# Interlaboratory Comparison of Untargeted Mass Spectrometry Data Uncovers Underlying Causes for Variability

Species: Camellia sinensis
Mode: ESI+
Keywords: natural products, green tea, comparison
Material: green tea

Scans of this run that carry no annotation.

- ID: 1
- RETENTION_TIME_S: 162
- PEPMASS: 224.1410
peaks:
165.0552 / 100, 93.0713 / 35, 121.0658 / 31, 163.0735 / 22
167.0711 / 21, 97.9691 / 18, 141.9591 / 11, 166.0587 / 11
79.0535 / 6, 177.0543 / 6, 91.0534 / 5, 177.1253 / 4
181.0836 / 4, 119.0514 / 4
END

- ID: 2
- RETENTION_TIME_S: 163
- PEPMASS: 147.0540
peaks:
119.0496 / 100, 91.0551 / 46, 120.0539 / 8, 119.0870 / 7
109.0672 / 6, 92.0589 / 5, 93.0703 / 3, 121.0628 / 3
END

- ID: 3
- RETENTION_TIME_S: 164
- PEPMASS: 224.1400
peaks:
165.0549 / 100, 93.0709 / 37, 121.0654 / 28, 97.9693 / 17
163.0736 / 13, 79.0540 / 11, 166.0596 / 10, 167.0696 / 9
107.0833 / 6, 119.0508 / 6, 141.9616 / 5, 58.0654 / 5
177.0537 / 5, 207.1353 / 5
END

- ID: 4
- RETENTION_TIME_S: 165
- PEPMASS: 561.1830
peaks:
433.1128 / 100, 525.1389 / 95, 543.1493 / 82, 457.1119 / 49
423.1092 / 38, 483.1296 / 33, 379.0816 / 32, 441.1186 / 31
481.1134 / 31, 415.1011 / 30, 411.1077 / 29, 507.1307 / 28
465.1164 / 28, 526.1416 / 27
END

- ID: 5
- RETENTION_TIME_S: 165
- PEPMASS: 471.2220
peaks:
425.1952 / 100, 161.0608 / 48, 426.1987 / 23, 367.1896 / 23
457.1143 / 23, 337.0708 / 21, 453.1931 / 21, 355.0804 / 20
427.2091 / 20, 421.0903 / 12, 409.2024 / 12, 439.1030 / 10
407.1891 / 10, 379.0841 / 9
END

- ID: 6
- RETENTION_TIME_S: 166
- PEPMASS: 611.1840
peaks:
303.0494 / 100, 465.0987 / 30, 579.1679 / 26, 129.0576 / 23
395.1077 / 19, 377.3498 / 17, 376.3559 / 16, 289.0737 / 15
449.1035 / 15, 573.1555 / 15, 85.0287 / 13, 304.0585 / 13
582.2275 / 12, 225.1090 / 11
END

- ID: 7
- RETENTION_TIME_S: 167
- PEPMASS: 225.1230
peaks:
165.0557 / 100, 93.0707 / 38, 121.0654 / 27, 166.0589 / 24
97.9693 / 9, 141.9584 / 8, 91.0545 / 8, 79.0548 / 8
167.0635 / 7, 181.1206 / 7, 94.0726 / 7, 163.0744 / 7
207.0696 / 6, 81.0712 / 5
END

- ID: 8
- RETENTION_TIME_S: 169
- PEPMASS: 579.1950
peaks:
257.0809 / 100, 525.1390 / 91, 287.0551 / 86, 543.1498 / 84
423.1075 / 74, 441.1180 / 61, 433.1117 / 39, 561.1599 / 37
379.0813 / 35, 481.1124 / 33, 499.1211 / 33, 526.1421 / 31
507.1290 / 27, 544.1506 / 25
END

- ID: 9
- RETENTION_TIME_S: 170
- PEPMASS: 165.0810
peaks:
121.1011 / 100, 147.0452 / 59, 124.9572 / 47, 149.0963 / 31
107.0873 / 29, 139.1135 / 23, 123.1168 / 20, 95.0866 / 18
105.0713 / 18, 119.0500 / 18, 84.9595 / 16, 141.0699 / 15
93.0714 / 15, 140.0617 / 14
END

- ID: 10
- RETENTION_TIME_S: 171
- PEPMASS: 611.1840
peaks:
303.0484 / 100, 257.0809 / 95, 303.0771 / 24, 448.1315 / 23
445.1243 / 22, 341.1697 / 21, 147.0455 / 19, 355.0641 / 19
285.0757 / 18, 465.0985 / 17, 611.1817 / 17, 464.1203 / 16
374.0557 / 16, 347.1432 / 14
END

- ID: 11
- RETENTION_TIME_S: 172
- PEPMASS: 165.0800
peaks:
124.9573 / 100, 121.1017 / 99, 137.0595 / 65, 109.0646 / 46
120.0817 / 33, 149.0944 / 30, 93.0700 / 25, 147.0458 / 25
107.0874 / 24, 84.9607 / 22, 139.1124 / 21, 105.0700 / 20
147.0800 / 20, 83.9307 / 19
END

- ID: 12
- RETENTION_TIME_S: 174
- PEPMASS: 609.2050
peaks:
463.1252 / 100, 445.1129 / 50, 343.0816 / 32, 285.0761 / 27
464.1279 / 24, 367.0802 / 22, 447.1292 / 22, 427.1029 / 20
397.0916 / 18, 446.1160 / 11, 303.0875 / 10, 409.0926 / 9
287.0530 / 9, 344.0872 / 7
END

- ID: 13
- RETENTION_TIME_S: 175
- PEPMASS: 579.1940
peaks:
417.1182 / 100, 399.1077 / 91, 355.0814 / 28, 418.1216 / 24
381.0972 / 22, 400.1104 / 21, 343.0818 / 15, 313.0712 / 14
287.0554 / 11, 561.1599 / 6, 356.0850 / 6, 382.0998 / 6
337.0715 / 5, 401.1140 / 5
END

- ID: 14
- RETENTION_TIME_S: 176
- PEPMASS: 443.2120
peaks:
257.0473 / 100, 285.0414 / 64, 186.1490 / 47, 214.1437 / 43
241.0756 / 36, 425.1863 / 29, 121.0277 / 22, 314.2005 / 21
426.1929 / 17, 285.0744 / 15, 425.1554 / 11, 196.0552 / 11
123.0453 / 10, 424.2378 / 9
END

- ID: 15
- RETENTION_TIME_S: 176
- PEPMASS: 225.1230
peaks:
165.0552 / 100, 93.0706 / 36, 209.1160 / 34, 121.0657 / 30
181.1212 / 20, 97.9689 / 15, 166.0570 / 14, 141.9600 / 12
END

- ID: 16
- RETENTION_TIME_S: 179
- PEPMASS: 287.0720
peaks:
128.0716 / 100, 227.0370 / 22, 129.0750 / 9, 241.0529 / 8
197.0261 / 6, 123.0458 / 5, 271.0629 / 4, 100.0761 / 4
273.1497 / 4, 225.0567 / 4, 109.0277 / 4
END

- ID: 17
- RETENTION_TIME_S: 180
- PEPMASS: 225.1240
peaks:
165.0560 / 100, 209.1146 / 98, 121.0660 / 38, 93.0707 / 32
109.1003 / 21, 166.0591 / 16, 97.9695 / 13, 107.0872 / 13
141.9593 / 9, 210.1183 / 9, 163.0732 / 8, 79.0544 / 8
137.0598 / 8, 94.0744 / 8
END

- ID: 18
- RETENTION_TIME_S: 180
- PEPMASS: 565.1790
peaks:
419.0975 / 100, 383.0765 / 50, 401.0864 / 26, 420.1004 / 24
353.0655 / 21, 384.0797 / 12, 329.0656 / 11, 299.0563 / 7
402.0909 / 6, 421.1002 / 5, 354.0680 / 5, 85.0287 / 4
129.0552 / 4, 365.0649 / 3
END

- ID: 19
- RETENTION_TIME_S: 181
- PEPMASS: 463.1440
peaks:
445.1135 / 100, 343.0818 / 96, 427.1023 / 78, 367.0810 / 48
313.0709 / 41, 397.0921 / 37, 409.0913 / 30, 446.1165 / 26
428.1050 / 20, 344.0848 / 19, 398.0948 / 9, 368.0847 / 9
373.0917 / 9, 314.0737 / 7
END

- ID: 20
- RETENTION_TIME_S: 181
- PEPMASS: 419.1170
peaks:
383.0769 / 100, 353.0663 / 58, 299.0554 / 33, 384.0803 / 24
329.0658 / 21, 365.0655 / 16, 354.0696 / 14, 401.0872 / 13
300.0588 / 6, 330.0699 / 5, 385.0812 / 4, 366.0687 / 4
355.0767 / 4, 402.0892 / 3
END

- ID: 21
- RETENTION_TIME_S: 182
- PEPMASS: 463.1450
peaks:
343.0820 / 100, 367.0815 / 74, 313.0711 / 73, 427.1031 / 65
445.1136 / 56, 397.0920 / 44, 409.0922 / 43, 344.0854 / 21
368.0849 / 16, 446.1172 / 15, 314.0739 / 15, 428.1057 / 15
398.0957 / 12, 410.0970 / 11
END

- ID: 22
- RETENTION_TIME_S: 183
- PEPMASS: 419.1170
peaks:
383.0760 / 100, 353.0667 / 63, 299.0540 / 33, 329.0661 / 26
384.0804 / 24, 365.0670 / 18, 401.0882 / 17, 354.0684 / 14
257.0837 / 11, 330.0697 / 7, 300.0573 / 7, 137.0605 / 6
325.0649 / 5, 385.0828 / 5
END

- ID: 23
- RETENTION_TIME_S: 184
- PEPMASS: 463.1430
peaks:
343.0807 / 100, 445.1137 / 76, 367.0808 / 76, 313.0722 / 64
427.1021 / 59, 409.0916 / 42, 397.0922 / 38, 344.0822 / 23
446.1125 / 19, 428.1051 / 15, 314.0732 / 13, 368.0815 / 12
398.0921 / 11, 329.0665 / 11
END

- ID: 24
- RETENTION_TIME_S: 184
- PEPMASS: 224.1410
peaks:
165.0550 / 100, 209.1151 / 38, 121.0653 / 30, 93.0707 / 30
97.9691 / 11, 102.0550 / 7, 141.9583 / 7, 91.0553 / 6
79.0543 / 5, 166.0549 / 5, 81.0706 / 5, 207.0202 / 4
166.1592 / 4, 88.0407 / 4
END

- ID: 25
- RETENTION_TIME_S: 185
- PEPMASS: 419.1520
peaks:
383.0762 / 100, 263.0564 / 84, 273.0755 / 76, 257.0804 / 58
245.0450 / 48, 195.0287 / 47, 339.0883 / 46, 383.1148 / 43
219.0299 / 30, 297.0774 / 28, 365.1040 / 28, 147.0437 / 24
315.0910 / 23, 384.0737 / 22
END

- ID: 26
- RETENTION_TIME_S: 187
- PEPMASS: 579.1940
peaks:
271.0604 / 100, 433.1134 / 74, 434.1151 / 20, 273.0748 / 19
272.0635 / 17, 85.0291 / 7, 129.0551 / 5, 399.1086 / 5
435.1219 / 5, 417.1182 / 4
END

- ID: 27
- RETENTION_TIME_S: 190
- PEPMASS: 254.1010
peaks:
137.0239 / 100, 147.0470 / 52, 214.0694 / 19, 239.0714 / 19
163.0716 / 18, 199.0764 / 17, 216.9775 / 14, 93.0692 / 14
211.0757 / 13, 224.1617 / 13, 97.0643 / 13, 229.0498 / 11
236.0849 / 11, 165.0904 / 11
END

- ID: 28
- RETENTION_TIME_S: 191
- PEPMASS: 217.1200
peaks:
155.0715 / 100, 173.0816 / 82, 111.0448 / 53, 136.9313 / 11
156.0735 / 11, 83.0499 / 10, 199.0979 / 9, 174.0846 / 8
101.0603 / 8, 127.0770 / 7, 129.0549 / 5, 89.0606 / 4
89.0243 / 4, 161.0948 / 4
END

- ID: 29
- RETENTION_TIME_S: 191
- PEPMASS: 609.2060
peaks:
301.0709 / 100, 463.1234 / 75, 464.1262 / 20, 302.0731 / 16
303.0833 / 13, 329.0670 / 10, 465.0978 / 6, 465.1241 / 6
429.0808 / 5, 85.0288 / 3, 447.0949 / 3, 129.0536 / 3
END

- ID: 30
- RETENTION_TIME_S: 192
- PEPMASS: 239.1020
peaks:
81.0703 / 100, 163.0734 / 57, 104.0711 / 39, 184.1330 / 38
137.1326 / 36, 221.1547 / 20, 95.0854 / 16, 125.0976 / 11
87.0448 / 10, 163.1109 / 8, 114.0918 / 8, 131.0479 / 7
121.1022 / 7, 175.1498 / 7
END

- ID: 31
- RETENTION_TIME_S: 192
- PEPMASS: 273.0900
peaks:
153.0188 / 100, 193.9310 / 77, 147.0439 / 70, 163.0735 / 47
256.1382 / 25, 152.9050 / 18, 175.9200 / 16, 148.0487 / 12
193.9067 / 12, 211.1027 / 10, 226.1446 / 10, 123.0471 / 10
233.1308 / 9, 214.0847 / 8
END

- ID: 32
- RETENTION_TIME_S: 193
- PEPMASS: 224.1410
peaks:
165.0552 / 100, 163.0731 / 99, 93.0700 / 26, 121.0661 / 25
97.9679 / 19, 165.0898 / 15, 166.0587 / 14, 79.0546 / 10
164.0749 / 9, 141.9589 / 7, 101.9501 / 5, 119.0508 / 5
95.0861 / 5, 111.0805 / 5
END

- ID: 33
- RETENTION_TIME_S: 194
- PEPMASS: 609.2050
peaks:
301.0713 / 100, 463.1239 / 75, 464.1272 / 19, 302.0746 / 17
303.0851 / 15, 465.1309 / 4, 301.1227 / 4, 129.0554 / 3
END

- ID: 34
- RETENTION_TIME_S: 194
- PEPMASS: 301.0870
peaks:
177.0555 / 100, 153.0191 / 79, 179.0341 / 19, 286.0474 / 12
163.0730 / 11, 178.0584 / 10, 177.0896 / 8, 154.0226 / 6
285.0751 / 5, 207.1001 / 4, 151.0759 / 4, 137.0599 / 3
END

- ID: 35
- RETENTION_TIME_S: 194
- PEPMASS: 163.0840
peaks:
118.0660 / 100, 144.0448 / 61, 124.9569 / 36, 116.0507 / 25
119.0687 / 15, 55.0290 / 15, 145.0488 / 13, 91.0546 / 13
147.0814 / 13, 119.0871 / 12, 135.0817 / 12, 121.1018 / 8
131.0495 / 8, 135.1169 / 7
END

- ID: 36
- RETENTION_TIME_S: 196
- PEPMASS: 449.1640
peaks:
263.0563 / 100, 303.0873 / 60, 195.0297 / 45, 413.1238 / 41
245.0456 / 32, 219.0295 / 31, 369.0985 / 28, 395.1138 / 25
345.0979 / 22, 264.0594 / 17, 281.0667 / 16, 177.0552 / 14
85.0294 / 12, 414.1273 / 12
END

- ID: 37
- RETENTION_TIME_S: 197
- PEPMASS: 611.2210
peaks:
303.0870 / 100, 304.0900 / 19, 129.0557 / 10, 413.1236 / 10
263.0555 / 9, 85.0290 / 9, 345.0981 / 8, 369.0973 / 7
195.0295 / 7, 449.1446 / 6, 431.1338 / 5, 153.0193 / 5
465.1394 / 5, 281.0660 / 4
END

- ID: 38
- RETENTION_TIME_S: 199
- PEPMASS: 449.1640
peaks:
368.9700 / 100, 263.0558 / 68, 413.0852 / 50, 287.0543 / 40
409.9943 / 34, 303.0864 / 33, 299.0548 / 27, 395.0752 / 25
329.0646 / 24, 413.1205 / 24, 395.1180 / 23, 195.0285 / 20
369.9721 / 19, 410.9989 / 17
END

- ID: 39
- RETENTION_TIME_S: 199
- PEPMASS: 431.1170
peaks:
369.0605 / 100, 413.0862 / 71, 329.0656 / 36, 299.0545 / 25
370.0643 / 21, 414.0903 / 19, 367.0809 / 19, 395.0752 / 12
327.0490 / 8, 330.0681 / 8, 315.0511 / 8, 341.0654 / 7
339.0853 / 7, 387.0684 / 6
END

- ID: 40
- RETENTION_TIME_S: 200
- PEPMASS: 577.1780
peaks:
431.0974 / 100, 413.0871 / 86, 369.0607 / 38, 432.1008 / 26
414.0911 / 21, 329.0662 / 17, 367.0814 / 8, 370.0645 / 8
433.1057 / 7, 387.0713 / 6, 299.0556 / 6, 415.0944 / 6
395.0761 / 6, 85.0284 / 3
END

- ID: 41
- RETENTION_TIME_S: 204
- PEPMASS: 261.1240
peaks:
217.1217 / 100, 139.0080 / 72, 136.9319 / 48, 177.0930 / 39
246.1385 / 37, 155.0701 / 33, 163.0808 / 26, 175.0726 / 20
201.0491 / 18, 219.1371 / 18, 127.0783 / 17, 218.1239 / 17
203.0674 / 16, 203.1077 / 16
END

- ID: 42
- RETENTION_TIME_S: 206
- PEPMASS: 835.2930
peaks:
527.1542 / 100, 528.1569 / 34, 331.0791 / 20, 529.1619 / 5
257.0798 / 4
END

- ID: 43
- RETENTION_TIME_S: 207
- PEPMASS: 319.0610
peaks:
277.1051 / 100, 163.0729 / 89, 277.1353 / 73, 278.1053 / 49
245.0448 / 47, 177.0912 / 45, 277.1985 / 45, 192.1039 / 43
191.1017 / 43, 302.1044 / 39, 123.0816 / 39, 207.0598 / 37
301.2065 / 36, 108.0899 / 33
END

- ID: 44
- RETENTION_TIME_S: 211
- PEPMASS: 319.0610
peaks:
163.0746 / 100, 263.0759 / 86, 81.0686 / 82, 138.0689 / 80
302.2121 / 80, 302.2536 / 77, 149.0993 / 70, 205.1209 / 69
107.0870 / 67, 137.0621 / 65, 147.0426 / 62, 259.0991 / 61
288.1262 / 57, 135.1218 / 56
END

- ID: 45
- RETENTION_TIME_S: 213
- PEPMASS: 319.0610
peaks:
302.1714 / 100, 305.1367 / 84, 241.0539 / 61, 177.0547 / 61
137.0616 / 58, 300.1993 / 46, 163.0711 / 42, 147.0446 / 42
109.1008 / 38, 165.0910 / 37, 288.1192 / 35, 277.1340 / 35
145.1012 / 35, 302.2063 / 34
END

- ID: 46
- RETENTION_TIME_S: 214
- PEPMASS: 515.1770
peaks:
177.0553 / 100, 303.0865 / 23, 178.0585 / 12, 304.0896 / 5
177.0939 / 4
END

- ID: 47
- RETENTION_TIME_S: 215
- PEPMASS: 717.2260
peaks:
555.1467 / 100, 557.1660 / 92, 331.0804 / 54, 558.1688 / 29
556.1507 / 26, 332.0860 / 16, 177.0551 / 7
END

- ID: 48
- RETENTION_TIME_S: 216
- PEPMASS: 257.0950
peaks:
137.0241 / 100, 147.0452 / 59, 215.0704 / 28, 239.0705 / 23
159.0824 / 19, 187.0757 / 18, 211.0750 / 14, 197.0613 / 13
136.9319 / 12, 138.0284 / 9, 169.0657 / 9, 243.0629 / 8
242.0565 / 8, 171.0805 / 8
END

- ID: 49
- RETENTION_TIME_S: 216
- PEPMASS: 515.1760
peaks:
177.0553 / 100, 303.0870 / 23, 178.0582 / 13, 304.0898 / 6
109.0286 / 3
END

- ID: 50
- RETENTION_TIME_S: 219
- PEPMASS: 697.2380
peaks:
261.0762 / 100, 147.0447 / 37, 167.0346 / 31, 97.0289 / 22
279.0866 / 21, 215.0713 / 17, 262.0792 / 17, 257.0805 / 13
243.0653 / 9, 159.0802 / 7, 280.0891 / 4, 148.0481 / 4
END

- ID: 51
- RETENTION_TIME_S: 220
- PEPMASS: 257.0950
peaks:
137.0243 / 100, 147.0451 / 59, 215.0707 / 31, 239.0702 / 22
159.0809 / 20, 197.0601 / 15, 187.0764 / 14, 211.0765 / 14
242.0567 / 8, 138.0279 / 8, 169.0661 / 7, 185.0606 / 6
148.0485 / 6, 163.0397 / 6
END

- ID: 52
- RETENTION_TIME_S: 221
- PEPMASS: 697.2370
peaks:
261.0760 / 100, 147.0445 / 35, 167.0346 / 33, 97.0291 / 22
279.0860 / 20, 215.0705 / 18, 262.0792 / 18, 257.0799 / 14
243.0657 / 9, 255.0665 / 8, 256.0685 / 7, 159.0815 / 6
148.0472 / 5, 280.0906 / 3
END

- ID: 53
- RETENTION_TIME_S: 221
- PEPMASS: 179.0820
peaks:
147.0445 / 100, 119.0494 / 30, 137.0604 / 21, 98.9620 / 14
97.9695 / 13, 148.0478 / 13, 133.0653 / 11, 91.0552 / 10
163.0746 / 8, 151.0757 / 5, 165.0202 / 5, 141.9600 / 5
164.0461 / 5, 161.0599 / 4
END

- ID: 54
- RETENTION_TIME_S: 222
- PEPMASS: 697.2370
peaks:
261.0762 / 100, 377.0867 / 75, 391.1004 / 62, 147.0441 / 41
167.0345 / 34, 255.0650 / 26, 257.0769 / 22, 97.0290 / 21
279.0852 / 20, 262.0779 / 16, 256.0683 / 16, 215.0709 / 16
378.0906 / 14, 392.1078 / 10
END

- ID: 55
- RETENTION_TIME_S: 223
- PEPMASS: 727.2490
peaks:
291.0862 / 100, 167.0346 / 84, 177.0551 / 74, 97.0293 / 30
309.0978 / 21, 245.0798 / 21, 292.0882 / 17, 257.0807 / 13
273.0754 / 9, 168.0363 / 7, 178.0590 / 7, 255.0698 / 5
246.0802 / 4, 217.0865 / 4
END

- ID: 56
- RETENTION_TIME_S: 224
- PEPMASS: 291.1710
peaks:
137.0606 / 100, 72.0813 / 60, 93.0703 / 44, 245.0812 / 37
180.1020 / 30, 227.0698 / 27, 273.1855 / 27, 189.0922 / 26
276.1605 / 22, 100.1130 / 20, 228.0719 / 19, 179.0664 / 19
135.1174 / 19, 273.1503 / 17
END

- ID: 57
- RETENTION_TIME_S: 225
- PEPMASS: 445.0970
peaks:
339.0495 / 100, 313.0705 / 61, 357.0609 / 44, 340.0537 / 20
314.0753 / 12, 358.0633 / 12, 385.0547 / 10, 427.0671 / 4
341.0566 / 3
END

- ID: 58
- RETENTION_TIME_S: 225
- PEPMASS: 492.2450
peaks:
136.0623 / 100, 137.0639 / 26, 218.1041 / 8, 476.2589 / 6
163.0742 / 5
END

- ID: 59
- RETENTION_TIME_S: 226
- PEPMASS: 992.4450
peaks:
974.4030 / 100, 975.3983 / 99, 976.3973 / 49, 788.3224 / 30
687.2747 / 21, 771.2994 / 21, 947.3963 / 18, 964.4193 / 17
789.3232 / 16, 608.2363 / 15, 743.3056 / 13, 977.3966 / 13
948.3997 / 12, 965.4212 / 11
END

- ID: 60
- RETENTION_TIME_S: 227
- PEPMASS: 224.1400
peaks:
165.0548 / 100, 93.0701 / 31, 121.0656 / 22, 97.9692 / 16
166.0597 / 11, 79.0535 / 11, 141.9578 / 7, 119.0486 / 6
122.0675 / 6, 101.9503 / 4, 91.0559 / 4, 137.9628 / 3
206.1893 / 3, 182.9601 / 3
END
